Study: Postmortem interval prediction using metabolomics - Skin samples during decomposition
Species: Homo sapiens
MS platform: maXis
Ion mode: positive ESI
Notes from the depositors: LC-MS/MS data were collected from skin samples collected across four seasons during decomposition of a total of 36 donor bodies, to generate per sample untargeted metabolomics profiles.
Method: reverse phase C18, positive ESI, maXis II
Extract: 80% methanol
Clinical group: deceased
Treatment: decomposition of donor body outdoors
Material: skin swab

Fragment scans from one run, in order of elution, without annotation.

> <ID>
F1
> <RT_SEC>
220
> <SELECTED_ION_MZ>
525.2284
MZ;Abundance
149.0552;100
218.1005;25
315.0807;25
316.1163;23
221.0213;22
285.0843;22
315.1105;21
143.1032;21
356.1365;20
321.0647;19
192.1194;18
350.2805;18
107.0487;17
222.9509;17
482.1804;17
222.0228;16
340.0663;16
337.1080;15
360.1104;15
431.2169;15
305.1409;14
295.1969;14
186.0648;13
332.1040;13
337.0170;13
315.1423;13
333.1711;12
506.2160;12
313.0833;10
523.2960;10
433.9437;9
150.0687;9
463.1412;8
326.3887;5

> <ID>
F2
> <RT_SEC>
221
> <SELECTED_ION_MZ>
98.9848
MZ;Abundance
98.9782;100
98.9564;18

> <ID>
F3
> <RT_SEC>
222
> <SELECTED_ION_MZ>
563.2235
MZ;Abundance
337.1017;100
249.1103;19
151.0079;11
235.1180;10
210.1109;10
337.0539;9
124.9999;9
183.0695;8
388.1099;8
165.0757;7
204.0040;7
133.0789;7
250.1105;7
366.0923;7
332.9282;7
339.1248;7
250.9946;7
167.0529;7
198.0614;7
306.1600;7
309.1769;6
351.1444;6
353.0841;6
327.2013;6
160.9958;6
549.3107;5
301.2066;5
240.1167;5
265.2624;5
365.1393;5
182.0541;5
209.0769;5
287.1494;4
338.1146;4
156.8486;4
209.1379;4

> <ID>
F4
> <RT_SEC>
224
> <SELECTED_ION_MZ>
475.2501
MZ;Abundance
475.2518;100
133.0911;12
265.1414;6
89.0558;5
133.0543;5
233.0672;4
268.0442;4
267.1504;4
177.0209;4
107.0630;3
132.1006;3
437.2468;3
153.0913;3
251.9960;3
327.1958;3
89.0344;3
213.0307;3
288.1584;3
452.2965;3
283.0201;3
135.0795;3
301.0000;2
267.1165;2
261.1125;2
163.0779;2
455.2672;2
221.1281;2
217.0790;2
473.1407;2
177.1166;2
233.0097;2
441.6968;1
460.3062;1
133.0281;1
224.2107;1
251.1161;1

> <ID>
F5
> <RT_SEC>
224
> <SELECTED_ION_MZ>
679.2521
MZ;Abundance
365.1335;100
337.0992;49
366.1291;19
338.1100;15
337.0286;7
201.0905;6
191.1125;5
169.0896;5
367.1252;5
97.0698;5
339.0983;4
207.0719;4
333.1981;4
187.0587;4

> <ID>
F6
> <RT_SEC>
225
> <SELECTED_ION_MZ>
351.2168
MZ;Abundance
351.2123;100
349.1935;15
271.2593;11
332.0070;10
181.1204;7
331.1590;7
261.1329;6
333.1761;5
283.0296;5
299.1053;4
301.2252;4
126.0465;3
249.1379;3
345.1905;2
321.6659;2
318.1322;2

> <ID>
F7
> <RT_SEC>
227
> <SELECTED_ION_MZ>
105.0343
MZ;Abundance
105.0335;100
77.0394;21

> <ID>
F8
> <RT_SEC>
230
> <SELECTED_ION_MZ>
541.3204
MZ;Abundance
215.1266;100
259.1548;31
523.3189;30
523.2863;23
435.2690;16
347.2211;13
216.1291;13
303.1926;12
541.3220;12
177.1052;12
303.1599;10
217.1180;10
259.1143;9
479.2737;9
260.1669;8
435.2232;8
337.0777;8
325.1761;8
283.1433;7
227.0332;7
91.0723;7
97.1003;7
524.3068;7
134.0934;7
340.1183;7
283.1756;7
298.1566;7
125.0974;6
187.1269;6
475.9502;6
107.0842;6
247.1632;6
257.1250;5
417.1171;5
345.2020;5
375.1390;5

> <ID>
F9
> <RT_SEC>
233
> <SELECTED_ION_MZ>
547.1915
MZ;Abundance
337.1063;100
338.1076;20
233.0772;14
338.0599;9
319.1171;5

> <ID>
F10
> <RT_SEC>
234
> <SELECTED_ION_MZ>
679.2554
MZ;Abundance
365.1344;100
337.1032;55
366.1346;24
338.1145;15
365.0455;14
367.1544;8
241.1548;7
117.0688;7
327.1678;6
337.0363;5
366.0889;5
185.0842;5
369.1290;5
175.1176;4
118.0756;4
147.1185;4
367.1154;4
233.0813;4

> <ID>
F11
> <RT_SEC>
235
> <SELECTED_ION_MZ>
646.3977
MZ;Abundance
646.4003;100
215.1278;92
337.1005;20
303.1808;20
216.1296;18
315.1257;17
215.0933;17
259.1547;17
611.3577;16
332.1247;11
629.3082;11
338.1110;10
347.1893;9
267.1437;8
403.2204;7
131.0898;7
133.0842;7
629.4039;7
431.2082;6
525.3235;6
149.0533;6
91.0587;6
181.1064;6
197.1019;6
117.0726;6
83.0488;6
265.0105;6
199.1537;6
215.0656;5
609.2968;5
629.3632;5
221.1464;5
149.0014;5
107.0504;5
89.0566;5
201.1139;5

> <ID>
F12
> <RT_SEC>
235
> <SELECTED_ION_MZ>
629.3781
MZ;Abundance
215.1283;100
629.3696;27
611.3632;26
303.1754;20
216.1319;17
612.3754;14
259.1548;13
612.3277;13
209.0876;12
391.2320;12
221.1522;11
279.1197;11
337.1132;11
347.2148;11
303.1480;10
365.1428;10
360.1861;9
183.1219;9
241.1428;9
275.1764;9
439.2462;9
118.0759;9
259.1224;9
365.0572;9
581.1686;9
197.0983;8
187.1214;8
216.1054;8
433.2442;8
239.1085;8
455.2239;8
105.0735;8
435.2054;8
186.1341;8
117.0991;7
185.1322;7

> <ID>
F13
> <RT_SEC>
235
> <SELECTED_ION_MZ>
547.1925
MZ;Abundance
337.1033;100
338.1091;20
233.0750;13
338.0735;6
234.0601;5
257.1160;4

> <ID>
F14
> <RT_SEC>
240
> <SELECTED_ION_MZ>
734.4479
MZ;Abundance
734.4525;100
215.1237;44
195.1041;37
215.0972;33
259.1508;29
95.0473;29
155.0876;29
247.0849;28
495.2796;28
233.0838;28
183.0941;27
303.1710;27
224.1210;25
97.0678;25
197.0096;24
221.1281;24
563.0444;24
400.1724;23
144.0449;22
229.1432;22
268.1073;22
313.0620;22
166.0689;21
418.0774;21
203.0859;21
219.1114;21
534.5916;21
245.1283;20
326.1697;20
133.0999;20
129.9953;19
131.0828;19
270.1552;19
339.2370;19
536.3109;19
181.0429;19

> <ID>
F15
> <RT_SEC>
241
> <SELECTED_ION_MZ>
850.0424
MZ;Abundance
808.0035;100
850.0363;36
675.9777;18
808.9509;13
169.1066;12
234.1142;11
417.2650;11
611.1630;10
143.0735;10
469.9512;10
285.1836;10
847.9216;9
167.0717;9
377.1797;9
691.4305;9
251.1703;9
594.3441;9
195.1134;9
486.2715;9
299.1849;9
388.9785;9
167.1108;8
173.9926;8
504.6514;8
564.9371;8
241.8179;8
141.0951;8
239.1482;8
383.2014;8
633.3785;8
101.0599;8
146.1021;8
443.2536;8
239.1257;8
325.2077;8
124.0746;8

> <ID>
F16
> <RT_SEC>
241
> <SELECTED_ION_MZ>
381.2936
MZ;Abundance
170.1549;100
364.2713;73
365.2699;22
133.0831;7
215.1352;6
238.1593;5
364.1762;5
353.0379;4

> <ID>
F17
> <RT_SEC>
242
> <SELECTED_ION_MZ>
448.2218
MZ;Abundance
163.0741;100
402.2242;57
233.0744;43
448.2214;39
402.1871;31
234.1097;29
403.1976;25
403.2292;25
173.1008;25
210.1545;24
251.0751;19
313.0448;19
279.1426;18
163.0361;17
443.0083;17
240.1319;17
164.0817;16
89.0634;16
431.2608;16
247.0825;15
226.0892;15
233.0475;15
245.1326;15
323.1130;15
233.0293;14
239.1043;14
261.1026;14
239.1226;14
429.1984;14
432.2563;14
407.0504;13
411.2270;13
243.0290;12
412.2109;12
109.0990;11
183.1000;11

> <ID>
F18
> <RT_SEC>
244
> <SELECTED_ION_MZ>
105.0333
MZ;Abundance
105.0332;100
105.0757;19
104.9888;13
105.2020;6
105.3677;3

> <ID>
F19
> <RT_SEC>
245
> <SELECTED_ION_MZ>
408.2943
MZ;Abundance
170.1526;100
408.2934;46
171.1573;13

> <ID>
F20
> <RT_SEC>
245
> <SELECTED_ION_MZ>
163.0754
MZ;Abundance
163.0733;100
105.0324;36
106.0373;8

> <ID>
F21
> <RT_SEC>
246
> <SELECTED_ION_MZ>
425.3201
MZ;Abundance
170.1545;100
408.2947;62
171.1555;47
170.0926;19
408.2376;19
409.3012;16
282.1896;12
206.0396;10
197.0631;9
423.2097;9
150.0659;9
164.0029;9
126.0357;8
197.0986;8
158.0691;8
220.9786;8
163.0631;8
417.1544;7
346.2457;7
127.0638;7
355.1458;7
133.0641;6
423.1304;6
294.9507;6
349.1552;6
409.2669;6
180.9716;5
200.9778;5
263.1362;5
309.2221;5

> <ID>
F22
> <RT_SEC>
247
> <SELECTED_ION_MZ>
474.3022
MZ;Abundance
474.3013;100
163.0751;19
239.1269;16
117.0904;3
105.0326;2
261.1089;1
262.1056;1

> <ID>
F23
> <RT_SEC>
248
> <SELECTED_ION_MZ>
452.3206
MZ;Abundance
170.1540;100
452.3256;46
171.1579;24
326.2126;7
433.1100;4

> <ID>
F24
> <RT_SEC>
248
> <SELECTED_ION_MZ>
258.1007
MZ;Abundance
240.1256;100
105.0369;98
163.0762;91
164.0751;91
117.0897;74
256.2701;55
215.0126;53
239.1294;40
106.0380;39
129.0504;35
217.0298;34
89.0593;32
237.2174;30
163.0459;27
189.0400;27
196.9926;27
220.0229;27
218.1528;27
149.1304;26
141.0409;26
231.0936;26
213.1756;25
242.1400;22
197.0128;20
160.9894;19
178.9973;16
209.0624;12
239.2284;9
211.0533;6

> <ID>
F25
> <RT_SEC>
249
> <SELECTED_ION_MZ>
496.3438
MZ;Abundance
170.1529;100
496.3456;61
261.1089;26
171.1531;11
133.0845;5

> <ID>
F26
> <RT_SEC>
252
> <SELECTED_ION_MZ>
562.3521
MZ;Abundance
562.3591;100
98.9839;8
352.2307;7
337.1070;6
337.0766;6
89.0596;5
233.0941;5
353.2299;5
171.0726;5
267.0585;5
324.1345;5
209.0899;4
353.0799;4
181.0369;4
215.1195;4
261.0806;4
268.0478;4
133.0806;4
507.3272;4
340.0546;4
225.0633;4
261.1179;4
338.0822;4
559.3485;4
331.1338;3
525.1699;3
438.1834;3
321.1385;3
524.3139;3
179.0664;3
545.2291;3
349.1956;3
351.1229;3
285.0678;3
365.1310;2
505.3859;2

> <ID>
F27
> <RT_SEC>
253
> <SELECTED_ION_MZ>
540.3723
MZ;Abundance
170.1545;100
170.1281;29
171.1594;22
337.0929;17
261.1005;14
89.0638;12
439.1688;11
113.0552;10
233.0395;10
287.2051;10
480.5207;9
264.1508;9
285.1185;9
131.0807;9
265.0474;9
424.4554;9
203.1312;8
524.2927;8
177.0964;8
329.0143;8
175.1153;7
183.0695;7
230.1106;7
537.1739;7
175.0889;7
233.0826;7
361.9623;7
453.9622;7
521.4873;7
267.1702;6
308.2087;6
505.2726;6
269.0838;6
393.0869;6
523.3713;6
537.3449;6

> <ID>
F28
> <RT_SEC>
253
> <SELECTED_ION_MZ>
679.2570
MZ;Abundance
365.1362;100
337.1097;63
366.1367;25
338.1092;10
337.0415;6
199.1340;5
261.0905;5
369.0940;5
249.1426;5
597.9307;5
589.1604;4
336.9815;4
219.0864;4
279.0935;4

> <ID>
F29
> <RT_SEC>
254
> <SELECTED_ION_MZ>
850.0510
MZ;Abundance
808.0024;100
850.0487;53
808.9973;29
319.9315;18
181.0491;11
145.1008;11
107.0491;10
250.8979;9
195.0672;9
137.0877;9
219.1363;9
363.9276;8
540.2349;8
117.0738;8
164.0354;8
272.1722;8
291.0867;8
429.1634;8
303.1750;7
737.4273;7
175.9836;7
108.0923;7
417.1296;7
253.1240;7
379.0150;7
563.9680;7
810.0139;7
167.0668;7
537.2026;7
253.1986;7
264.1445;7
675.9318;7
809.0531;7
125.0553;6
177.0885;6
138.0919;6

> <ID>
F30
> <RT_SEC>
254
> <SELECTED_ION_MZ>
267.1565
MZ;Abundance
267.1547;100
97.1043;22
158.9702;22
111.1172;20
209.1568;18
227.1030;15
251.1216;13
197.0128;12
252.1133;5

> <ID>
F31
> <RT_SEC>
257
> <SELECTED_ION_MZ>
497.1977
MZ;Abundance
261.1033;100
259.0931;95
259.0663;58
260.0990;47
377.1584;41
176.1060;33
261.0684;33
437.1886;33
337.1126;29
157.1041;28
495.1831;28
335.0122;25
437.1531;24
262.1218;24
459.1233;23
495.2738;21
327.1841;21
237.1504;20
209.1445;19
184.1297;19
305.0409;19
171.0471;18
222.2160;17
399.2261;17
211.1417;17
238.1266;17
293.0958;17
203.0452;16
435.2628;16
357.1208;16
325.1080;16
407.1966;16
295.0399;15
326.2129;15
261.0391;15
239.0734;14

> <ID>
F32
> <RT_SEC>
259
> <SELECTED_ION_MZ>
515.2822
MZ;Abundance
515.2760;100
261.1097;30
172.1439;15
495.2711;14
164.0891;14
399.1664;14
513.2552;13
170.1498;12
151.9020;12
246.1245;12
496.3496;12
214.1573;12
513.1326;12
180.0930;11
478.2779;11
479.2896;11
234.0908;11
211.1236;11
303.1458;10
374.9051;10
337.1012;10
219.0242;10
471.3097;10
477.3089;10
415.2024;9
293.2322;9
469.2580;9
358.1166;9
369.0553;8
429.2609;8
512.2938;8
475.2873;8
356.1477;7
497.2245;6
249.1848;6
513.3228;5

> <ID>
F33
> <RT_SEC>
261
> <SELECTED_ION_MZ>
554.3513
MZ;Abundance
554.3470;100
211.1293;99
519.3097;46
211.0821;35
133.0850;34
520.3132;33
432.2098;27
199.0964;25
537.3348;25
297.0992;23
537.2930;23
212.1026;23
367.2415;23
163.0829;22
176.1288;22
191.1431;22
552.3616;22
212.1457;22
365.1068;22
241.1096;21
327.1091;21
411.0983;21
371.9462;21
121.1015;21
200.0559;21
506.2912;20
261.0999;20
306.9599;20
295.1010;19
363.1734;19
526.2754;19
342.1626;18
437.1497;18
471.0841;18
533.3120;18
346.9360;17

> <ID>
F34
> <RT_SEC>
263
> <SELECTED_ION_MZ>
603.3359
MZ;Abundance
603.3346;100
365.1343;77
261.1053;20
366.1457;18
337.0558;17
409.0528;15
337.0918;12
233.0723;12
211.1223;9
196.9868;8
155.1032;8
227.0584;8
134.0775;8
365.0790;8
173.1379;7
243.0992;7
215.1177;7
261.0618;7
291.0855;7
600.3758;7
173.0904;7
297.0805;7
571.3580;7
299.1484;6
205.0916;6
315.1021;6
338.0492;6
91.0494;6
256.0753;6
343.1073;6
358.2273;6
89.0607;6
473.2650;6
262.1101;6
313.0994;6
213.1396;5

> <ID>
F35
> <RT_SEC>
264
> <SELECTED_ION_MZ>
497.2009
MZ;Abundance
497.1956;100
261.1154;48
437.1683;22
287.1100;14
182.1094;13
377.1633;13
453.9448;13
343.0828;13
377.1211;12
98.9863;12
257.1182;12
317.1152;12
262.1216;11
483.3572;11
495.2608;11
175.1247;11
351.2817;11
95.0518;10
259.0863;9
126.0502;9
183.0977;9
149.0880;9
167.1154;9
319.0945;9
188.9211;8
378.1632;8
376.1334;8
305.0373;7
218.0759;7
338.1098;7
393.1605;7
313.0925;7
337.1039;7
256.2684;7
337.0484;7
335.1582;6

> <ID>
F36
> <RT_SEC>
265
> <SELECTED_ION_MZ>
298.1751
MZ;Abundance
98.9845;100
270.9317;14
239.1374;13
252.9269;12
270.9161;12
275.2600;10
95.0731;7
119.0834;7
280.2151;7
85.1056;6
117.0044;6
257.1189;6
281.1496;6
98.9448;5
97.0713;5
205.1357;5
257.2418;5
171.1768;5
98.8774;5
190.9657;5
122.1573;5
136.8198;4
136.9301;4
296.0855;4
221.0707;4

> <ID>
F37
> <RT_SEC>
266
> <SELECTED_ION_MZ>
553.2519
MZ;Abundance
149.0612;100
315.1201;22
315.0847;13
150.0650;8
316.1245;7
365.1193;4
533.2153;4
163.1009;4
219.0792;4
169.0544;4

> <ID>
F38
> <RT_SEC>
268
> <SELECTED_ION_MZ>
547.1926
MZ;Abundance
337.1035;100
233.0794;19
338.1044;18
545.3007;7
313.0907;5
337.0260;5
319.1606;4
288.8920;4

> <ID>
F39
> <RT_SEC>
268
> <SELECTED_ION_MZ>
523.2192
MZ;Abundance
523.2153;100
463.1846;17
343.1490;16
463.2188;14
337.0892;10
283.1122;8
365.1069;7
521.3113;7
167.0248;7
492.1925;7
231.1309;7
265.1381;7
365.1330;7
463.1284;7
125.0942;7
223.1844;6
313.1166;6
465.1738;6
201.1252;6
392.2630;6
484.2840;6
98.9829;6
507.5017;6
295.0735;6
404.1234;6
159.1135;6
231.1548;6
262.0902;6
521.3565;6
261.0829;6
506.3573;5
158.1115;5
183.1046;5
239.1426;5
283.0854;5
305.0299;5

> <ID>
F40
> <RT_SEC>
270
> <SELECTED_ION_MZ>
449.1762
MZ;Abundance
449.1776;100
149.0613;16
329.1688;12
261.1127;11
215.0186;11
132.0979;10
163.0824;9
191.0857;9
447.1858;9
187.1086;9
375.1421;8
198.1582;8
211.0717;8
245.1394;7
447.2524;7
319.0843;7
283.0376;7
387.2787;7
172.1394;6
193.0835;6
291.1739;6
105.0362;6
225.1105;6
377.3015;6
415.0999;6
411.1690;6
225.0696;6
375.1850;6
131.9395;5
274.1407;5
429.2440;5
211.0271;5
350.1234;5
380.3394;5
242.1454;5
333.2057;4
